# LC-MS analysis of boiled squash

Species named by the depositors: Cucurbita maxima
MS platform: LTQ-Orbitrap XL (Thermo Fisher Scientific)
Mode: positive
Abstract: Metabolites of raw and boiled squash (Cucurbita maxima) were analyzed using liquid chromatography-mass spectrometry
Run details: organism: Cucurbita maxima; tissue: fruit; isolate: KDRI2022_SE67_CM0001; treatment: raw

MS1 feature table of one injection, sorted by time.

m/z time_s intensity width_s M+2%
132.079 312 9.7e4 8 -
164.074 312 7.2e4 15 -
185.069 314 4.1e5 8 -
829.393 314 2.6e5 8 -
169.037 314 2.0e5 8 -
848.371 314 1.2e5 8 -
374.916 315 4.9e5 6 -
626.800 315 4.2e5 5 -
390.947 315 3.7e5 6 -
306.986 315 3.4e5 6 -
458.877 315 3.3e5 6 -
542.839 315 3.1e5 11 -
558.870 315 2.3e5 6 -
647.237 315 2.3e5 9 -
474.909 315 1.9e5 6 -
292.953 315 1.6e5 8 -
460.875 315 1.5e5 6 -
208.991 315 1.5e5 6 -
376.914 315 1.2e5 6 -
392.945 315 9.8e4 6 -
225.023 315 9.2e4 6 -
710.654 317 6.4e5 6 -
794.616 317 4.6e5 6 -
712.652 317 4.2e5 6 -
796.614 317 3.3e5 6 -
878.577 317 3.1e5 6 -
880.575 317 2.6e5 6 -
546.727 317 2.3e5 6 -
378.855 317 9.4e4 6 -
122.921 318 2.4e5 16 -
548.795 318 1.3e5 9 -
464.834 318 1.3e5 9 -
380.872 318 1.2e5 9 -
573.790 318 9.2e4 7 -
632.757 318 8.6e4 10 -
396.903 318 8.5e4 7 -
678.607 320 3.5e5 6 -
216.838 320 1.7e5 7 -
245.115 320 1.5e5 24 -
310.809 320 1.2e5 6 -
405.868 320 1.1e5 7 -
489.829 320 9.6e4 7 -
196.868 320 9.0e4 6 -
364.791 320 8.0e4 7 -
280.830 320 7.8e4 6 -
348.765 321 6.8e5 6 -
388.719 321 6.5e5 6 -
892.488 321 5.5e5 7 -
890.490 321 5.0e5 7 -
974.452 321 3.4e5 7 104
636.626 321 3.2e5 7 -
594.645 321 3.1e5 6 -
552.665 321 2.9e5 6 -
765.547 321 2.8e5 6 -
551.666 321 2.8e5 7 -
677.608 321 2.6e5 6 -
720.588 321 2.5e5 6 -
176.884 321 2.5e5 7 -
762.569 321 2.4e5 6 -
810.523 321 2.1e5 7 -
726.562 321 2.0e5 6 -
719.589 321 2.0e5 6 -
552.684 321 1.9e5 9 -
384.761 321 1.8e5 7 -
468.723 321 1.7e5 9 -
287.162 321 1.5e5 19 -
642.601 321 1.5e5 6 -
1060.411 321 1.4e5 6 -
201.089 321 1.3e5 27 -
209.105 321 1.2e5 24 -
176.882 321 7.6e4 6 -
591.667 323 2.4e5 7 -
675.629 323 2.3e5 9 -
804.550 323 2.2e5 6 -
674.630 323 2.1e5 9 -
240.082 323 2.0e5 24 -
720.606 323 1.9e5 9 -
636.645 323 1.9e5 10 -
846.530 323 1.7e5 6 -
761.570 323 1.7e5 6 -
590.668 323 1.6e5 7 -
930.492 323 1.2e5 7 -
931.491 323 1.2e5 6 -
889.510 323 1.1e5 6 -
758.591 323 1.1e5 9 -
1059.414 323 1.0e5 6 -
1142.374 323 1.0e5 6 -
1228.334 323 9.0e4 7 -
1015.452 323 8.7e4 6 -
884.534 324 6.8e5 10 80
968.495 324 4.8e5 6 105
1054.454 324 4.5e5 6 39
1052.457 324 3.8e5 6 -
1138.416 324 3.2e5 6 -
756.612 324 2.9e5 9 -
1136.418 324 2.7e5 6 -
672.651 324 2.0e5 12 -
759.590 324 1.9e5 9 -
927.514 324 1.9e5 7 -
629.671 324 1.8e5 10 -
